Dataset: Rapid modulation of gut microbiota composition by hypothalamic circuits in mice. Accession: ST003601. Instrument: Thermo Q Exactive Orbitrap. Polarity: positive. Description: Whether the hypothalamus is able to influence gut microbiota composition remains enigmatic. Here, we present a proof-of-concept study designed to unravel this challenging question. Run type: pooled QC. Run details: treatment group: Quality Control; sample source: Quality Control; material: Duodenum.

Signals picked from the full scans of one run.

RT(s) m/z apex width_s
440 400.218 8.9e4 13
440 170.092 7.0e4 23
440 256.263 5.8e4 65
443 138.043 1.8e6 13
443 84.057 1.4e6 92
443 86.096 1.4e6 16
443 270.085 1.2e6 13
443 83.040 5.0e5 42
443 499.250 3.3e5 13
443 171.149 2.4e5 59
443 288.180 1.9e5 16
443 131.533 9.0e4 72
443 440.337 8.9e4 79
443 355.283 8.2e4 42
443 167.118 8.0e4 65
443 170.117 7.5e4 26
443 114.055 7.5e4 69
443 169.097 7.4e4 39
443 109.522 5.5e4 16
443 93.045 5.2e4 69
443 80.037 4.8e4 69
447 148.043 1.8e6 62
447 788.543 1.2e6 16
447 514.160 1.1e6 13
447 112.050 6.6e5 13
447 162.058 6.4e5 59
447 73.076 5.7e5 13
447 316.284 4.8e5 10
447 439.291 4.6e5 13
447 67.042 4.5e5 42
447 210.112 4.3e5 13
447 144.080 4.0e5 16
447 83.081 3.9e5 55
447 514.302 3.4e5 13
447 215.139 3.3e5 23
447 196.097 3.3e5 13
447 86.060 3.0e5 59
447 124.076 2.9e5 13
447 387.260 2.1e5 16
447 152.107 1.9e5 16
